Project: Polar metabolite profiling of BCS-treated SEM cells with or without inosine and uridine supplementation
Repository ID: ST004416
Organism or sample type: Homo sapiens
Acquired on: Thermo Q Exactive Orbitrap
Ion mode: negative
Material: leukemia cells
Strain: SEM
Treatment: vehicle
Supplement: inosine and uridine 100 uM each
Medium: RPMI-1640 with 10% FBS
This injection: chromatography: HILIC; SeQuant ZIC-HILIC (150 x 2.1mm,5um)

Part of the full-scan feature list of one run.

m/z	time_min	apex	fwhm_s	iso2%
184.980	2.90	2.7e5	5	-
274.985	2.91	5.2e5	10	-
186.966	2.91	2.6e5	10	-
152.973	2.93	5.4e5	17	-
106.737	2.93	3.7e5	13	-
105.020	2.93	3.1e5	6	-
80.980	2.93	2.3e5	8	-
145.016	2.93	1.8e5	24	-
109.988	2.93	1.4e5	7	-
170.959	2.95	1.3e6	38	-
94.996	2.95	7.0e5	5	-
844.896	2.95	4.9e5	9	-
290.957	2.95	3.4e5	8	-
111.988	2.95	2.8e5	5	-
124.013	2.95	2.6e5	7	-
106.996	2.97	7.8e5	7	-
721.160	2.97	7.4e5	14	-
141.956	2.97	4.6e5	13	-
430.928	2.99	1.2e6	25	-
395.180	2.99	1.0e6	6	-
340.954	2.99	9.2e5	15	-
153.008	2.99	8.4e5	15	-
261.958	2.99	7.6e5	16	-
339.961	2.99	6.6e5	17	-
139.965	2.99	4.7e5	14	-
293.953	2.99	4.2e5	6	-
383.950	2.99	3.8e5	12	-
110.995	2.99	3.2e5	8	-
824.910	3.01	1.5e6	32	-
294.960	3.01	1.5e6	26	-
200.957	3.01	7.9e5	9	-
212.966	3.01	5.4e5	8	-
153.989	3.03	8.5e5	9	-
87.996	3.03	8.1e5	7	-
108.977	3.03	4.5e5	10	-
156.967	3.05	6.6e5	15	-
155.964	3.05	5.8e5	15	-
114.970	3.07	1.0e6	26	-
707.144	3.09	1.2e6	14	-
190.971	3.09	8.3e5	18	-
125.999	3.13	7.6e5	13	-
159.986	3.14	1.2e6	9	-
218.104	3.14	1.1e6	12	-
185.961	3.14	1.0e6	25	-
230.947	3.18	1.4e6	24	-
286.971	3.18	8.3e5	10	-
141.986	3.20	1.1e6	13	-
178.988	3.20	8.0e5	6	-
199.992	3.22	1.1e6	14	-
76.748	3.24	6.8e5	14	-
416.947	3.26	1.3e6	21	-
261.989	3.28	1.3e6	7	-
98.992	3.34	1.1e6	22	-
109.985	3.34	1.0e6	17	-
139.031	3.36	1.4e6	7	-
189.980	3.36	1.3e6	18	-
147.016	3.36	1.1e6	12	-
201.997	3.37	1.4e6	18	-
167.989	3.39	1.4e6	23	-
333.013	3.41	1.2e6	9	-
246.969	3.47	1.1e6	13	-
173.027	3.49	1.4e6	18	-
126.987	3.51	1.0e6	21	-
198.987	3.55	1.5e6	29	-
175.976	3.61	1.5e6	37	-
217.974	3.61	1.5e6	10	-
197.007	3.64	1.3e6	23	-
139.030	3.66	1.5e6	16	-
129.021	3.76	1.3e6	7	-
139.031	3.78	1.4e6	23	-
306.842	3.80	1.4e6	14	-
155.990	3.91	1.2e6	8	-
155.990	3.99	1.3e6	6	-
88.218	4.16	1.4e6	10	-
76.748	4.20	1.3e6	18	-
213.982	4.22	1.3e6	17	-
204.999	4.24	1.5e6	20	-
165.980	4.28	9.9e5	8	-
197.738	4.41	1.3e6	13	-
88.218	4.43	1.3e6	11	-
157.012	4.60	1.4e6	15	-
305.978	4.72	1.1e6	15	-
197.007	4.74	9.8e5	23	-
273.984	4.76	1.3e6	13	-
167.989	4.76	1.2e6	17	-
177.003	4.76	1.0e6	13	-
175.977	4.76	9.9e5	13	-
156.997	4.76	9.4e5	16	-
152.986	4.77	1.4e6	45	-
241.974	4.79	1.3e6	8	-
202.014	4.79	1.2e6	10	-
147.016	4.79	1.1e6	8	-
366.971	4.81	8.6e5	32	-
215.988	4.83	1.1e6	13	-
99.009	4.83	7.9e5	9	-
108.004	4.87	1.0e6	15	-
310.977	4.87	6.3e5	12	-
721.160	4.91	9.0e5	34	-
148.995	4.93	8.6e5	18	-
584.977	4.95	1.3e6	22	-
258.028	4.95	1.0e6	13	-
94.981	4.97	1.0e6	34	-
138.943	4.99	6.9e5	10	-
394.915	5.03	1.3e6	14	-
426.953	5.06	1.4e6	17	-
364.992	5.06	1.3e6	10	-
154.983	5.06	1.2e6	9	-
153.990	5.06	1.2e6	12	-
155.990	5.06	1.0e6	13	-
257.938	5.06	8.9e5	10	-
595.981	5.08	9.5e5	35	-
380.985	5.08	5.7e5	34	-
85.029	5.08	4.8e5	9	-
94.996	5.10	1.3e6	7	-
394.884	5.10	5.8e5	7	-
140.992	5.12	3.9e5	10	-
157.125	5.14	4.7e5	29	-
593.982	5.16	9.3e5	46	-
395.756	5.18	5.0e5	8	-
272.002	5.20	7.7e5	37	-
168.047	5.20	5.7e5	13	-
339.201	5.22	7.6e5	20	-
283.264	5.22	7.5e5	21	-
154.998	5.22	5.4e5	28	-
128.037	5.24	1.1e6	32	-
153.990	5.24	7.5e5	14	-
173.009	5.24	5.4e5	16	-
215.988	5.26	2.8e5	10	-
108.004	5.28	5.0e5	21	-
80.965	5.28	3.9e5	9	-
394.885	5.30	6.8e5	16	-
148.995	5.30	6.7e5	9	-
641.945	5.30	6.2e5	16	-
735.175	5.30	4.4e5	19	-
199.992	5.30	3.6e5	13	-
88.218	5.30	2.5e5	13	-
258.977	5.33	6.8e5	9	-
159.031	5.33	6.4e5	23	-
76.748	5.35	2.3e5	14	-
106.997	5.37	1.0e6	8	-
99.009	5.37	8.7e5	28	-
94.996	5.37	8.5e5	7	-
707.144	5.37	7.5e5	51	-
378.970	5.37	6.4e5	37	-
294.993	5.39	5.8e5	23	-
139.024	5.39	4.2e5	22	-
229.016	5.39	4.0e5	23	-
122.026	5.39	3.2e5	9	-
170.993	5.39	2.2e5	6	-
813.925	5.41	1.4e6	91	-
141.021	5.43	9.3e5	10	-
88.107	5.43	6.0e5	24	-
379.978	5.45	5.5e5	38	-
394.923	5.47	1.1e6	20	-
427.940	5.47	7.2e5	45	-
395.022	5.47	5.1e5	10	-
178.993	5.47	4.0e5	22	-
141.021	5.53	8.5e5	12	-
152.986	5.53	8.2e5	27	-
276.017	5.53	4.1e5	37	-
377.053	5.55	1.1e6	26	-
394.907	5.55	5.9e5	17	-
307.004	5.55	5.9e5	22	-
108.004	5.55	4.0e5	9	-
243.990	5.55	3.6e5	17	-
182.996	5.55	2.6e5	14	-
394.750	5.57	8.2e5	10	-
608.976	5.57	3.7e5	26	-
153.990	5.59	3.7e5	35	-
85.004	5.59	2.0e5	14	-
232.993	5.59	1.7e5	20	-
87.009	5.62	5.8e5	9	-
208.987	5.62	5.7e5	31	-
226.997	5.64	1.3e6	27	-
154.016	5.64	8.4e5	13	-
395.989	5.64	6.7e5	20	-
372.026	5.64	2.6e5	37	-
322.980	5.64	2.1e5	17	-
759.973	5.66	5.9e5	28	-
596.976	5.66	3.0e5	12	-
198.015	5.66	2.9e5	8	-
73.029	5.66	2.5e5	53	-
121.000	5.66	1.8e5	9	-
417.951	5.68	2.7e5	17	-
83.014	5.70	1.1e6	45	-
394.749	5.72	7.7e5	15	-
306.842	5.74	1.6e5	14	-
183.014	5.74	1.6e5	10	-
395.941	5.76	5.3e5	15	-
503.195	5.76	2.9e5	24	-
144.032	5.76	2.7e5	16	-
401.058	5.76	2.2e5	14	-
394.764	5.78	6.0e5	16	-
228.994	5.78	5.1e5	26	-
760.969	5.78	3.6e5	41	-
198.987	5.78	1.7e5	8	-
87.009	5.80	8.5e5	10	-
100.012	5.80	3.9e5	19	-
555.021	5.80	3.3e5	17	-
113.993	5.80	2.7e5	19	-
